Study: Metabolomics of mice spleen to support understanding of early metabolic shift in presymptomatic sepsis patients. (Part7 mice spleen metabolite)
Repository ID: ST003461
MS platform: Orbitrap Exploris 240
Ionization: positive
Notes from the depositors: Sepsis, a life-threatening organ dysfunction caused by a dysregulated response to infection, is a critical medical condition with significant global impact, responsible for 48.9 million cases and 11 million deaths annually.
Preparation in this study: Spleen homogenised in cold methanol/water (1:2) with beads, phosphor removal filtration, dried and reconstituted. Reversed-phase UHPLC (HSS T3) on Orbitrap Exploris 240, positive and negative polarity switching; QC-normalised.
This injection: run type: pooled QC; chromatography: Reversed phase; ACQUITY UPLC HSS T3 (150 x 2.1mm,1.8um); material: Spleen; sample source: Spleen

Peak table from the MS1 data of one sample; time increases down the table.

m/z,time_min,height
282.142,5.80,1.7e6
242.100,5.80,1.4e6
373.208,5.80,6.6e5
482.765,5.80,5.4e5
290.171,5.80,4.4e5
275.079,5.80,3.0e5
259.105,5.81,2.1e6
473.240,5.81,1.8e6
404.229,5.81,1.4e6
240.079,5.81,9.8e5
333.156,5.81,8.0e5
643.341,5.81,5.9e5
373.256,5.81,5.3e5
530.294,5.81,4.1e5
269.160,5.81,3.8e5
352.187,5.81,3.3e5
136.076,5.82,1.9e6
218.079,5.82,1.1e6
137.060,5.82,1.0e6
460.751,5.82,9.2e5
379.197,5.82,7.0e5
464.025,5.82,6.1e5
104.053,5.82,6.0e5
927.043,5.82,5.4e5
331.198,5.82,5.0e5
384.115,5.82,4.8e5
388.219,5.82,4.7e5
464.275,5.82,4.5e5
625.692,5.82,3.5e5
544.235,5.82,3.5e5
636.672,5.82,3.2e5
420.234,5.82,3.2e5
68.745,5.82,3.1e5
696.716,5.82,3.0e5
528.267,5.82,3.0e5
665.864,5.82,2.8e5
404.193,5.83,1.4e6
400.198,5.83,1.2e6
288.192,5.83,6.2e5
414.253,5.83,5.8e5
666.115,5.83,5.1e5
705.391,5.83,4.2e5
221.170,5.83,4.2e5
652.045,5.83,3.9e5
652.854,5.83,3.5e5
631.339,5.83,3.0e5
206.139,5.83,2.9e5
782.252,5.84,2.8e6
782.653,5.84,2.6e6
431.219,5.84,2.3e6
297.144,5.84,1.7e6
782.854,5.84,1.7e6
143.118,5.84,1.6e6
782.052,5.84,1.4e6
211.105,5.84,7.7e5
468.275,5.84,7.5e5
919.047,5.84,4.8e5
171.113,5.84,4.5e5
652.212,5.84,4.1e5
247.129,5.85,2.3e6
245.089,5.85,1.2e6
391.255,5.85,8.1e5
308.158,5.85,8.1e5
802.462,5.85,8.0e5
802.862,5.85,7.0e5
886.844,5.85,4.7e5
300.155,5.85,4.4e5
526.964,5.85,3.8e5
413.238,5.85,3.5e5
545.953,5.85,3.4e5
398.228,5.85,2.9e5
185.128,5.86,2.3e6
425.239,5.86,1.4e6
802.662,5.86,1.0e6
303.064,5.86,8.9e5
595.344,5.86,8.4e5
204.136,5.86,7.8e5
104.071,5.86,7.1e5
241.095,5.86,6.8e5
401.287,5.86,5.6e5
853.162,5.86,4.9e5
802.261,5.86,4.0e5
384.717,5.86,3.9e5
217.118,5.86,3.5e5
642.043,5.87,2.3e6
274.176,5.87,1.1e6
459.190,5.87,6.2e5
655.576,5.87,3.4e5
459.748,5.87,2.9e5
435.281,5.88,1.1e6
502.257,5.88,1.0e6
290.171,5.88,7.4e5
585.851,5.88,7.3e5
531.775,5.88,6.0e5
235.111,5.88,4.6e5
312.153,5.88,4.3e5
655.466,5.88,3.1e5
255.131,5.90,2.1e6
306.145,5.90,1.8e6
384.772,5.90,1.3e6
215.139,5.90,7.2e5
187.144,5.90,3.6e5
438.255,5.90,3.5e5
312.192,5.90,2.9e5
415.255,5.90,2.9e5
424.699,5.91,2.3e6
547.809,5.91,1.2e6
333.192,5.91,9.4e5
381.211,5.91,8.7e5
544.322,5.91,7.7e5
730.386,5.91,6.9e5
393.213,5.91,5.2e5
300.192,5.91,4.4e5
550.116,5.91,4.0e5
792.449,5.92,2.8e6
792.048,5.92,2.6e6
660.376,5.92,2.5e6
660.208,5.92,2.1e6
281.099,5.92,1.8e6
792.649,5.92,1.6e6
791.848,5.92,1.3e6
660.710,5.92,1.3e6
320.124,5.92,1.1e6
594.026,5.92,1.1e6
660.041,5.92,9.4e5
253.128,5.92,7.0e5
734.743,5.92,6.1e5
318.202,5.92,5.7e5
436.237,5.92,5.5e5
269.160,5.92,3.7e5
529.290,5.92,3.2e5
669.365,5.92,3.2e5
550.318,5.92,3.0e5
796.446,5.92,3.0e5
528.788,5.92,2.8e5
795.052,5.93,7.0e5
304.187,5.93,6.8e5
794.851,5.93,6.1e5
330.179,5.93,5.8e5
662.544,5.93,5.6e5
662.712,5.93,5.5e5
795.252,5.93,5.2e5
795.453,5.93,3.4e5
326.169,5.93,2.9e5
666.057,5.93,2.9e5
474.267,5.93,2.8e5
481.743,5.93,2.8e5
439.224,5.94,2.2e6
304.150,5.94,1.4e6
466.273,5.94,9.5e5
276.181,5.94,8.5e5
345.145,5.94,8.2e5
159.102,5.94,3.4e5
393.266,5.94,3.2e5
810.798,5.94,3.1e5
261.090,5.95,1.3e6
313.122,5.95,1.3e6
476.249,5.95,6.8e5
213.160,5.95,4.3e5
246.091,5.95,3.3e5
316.073,5.95,3.2e5
253.152,5.96,1.7e6
461.334,5.96,1.5e6
199.144,5.96,1.5e6
442.747,5.96,1.3e6
310.174,5.96,1.2e6
365.182,5.96,8.4e5
518.355,5.96,8.0e5
357.213,5.96,4.1e5
623.037,5.96,3.2e5
328.187,5.96,3.1e5
361.198,5.97,1.6e6
462.288,5.97,1.3e6
325.139,5.97,8.1e5
334.161,5.97,6.6e5
580.692,5.97,6.0e5
556.309,5.97,5.5e5
330.202,5.97,4.4e5
837.447,5.97,3.9e5
532.288,5.97,3.4e5
465.780,5.97,3.3e5
540.179,5.97,2.9e5
617.705,5.98,2.7e6
678.381,5.98,1.5e6
283.126,5.98,1.4e6
689.027,5.98,1.2e6
463.781,5.98,8.5e5
463.531,5.98,6.6e5
654.351,5.98,6.4e5
333.143,5.98,5.3e5
688.692,5.98,4.6e5
197.128,5.98,4.4e5
369.213,5.98,4.0e5
433.302,5.98,3.8e5
441.199,5.98,3.5e5
246.145,5.98,3.0e5
405.271,5.99,2.2e6
332.218,5.99,7.9e5
670.320,5.99,6.4e5
355.905,5.99,5.9e5
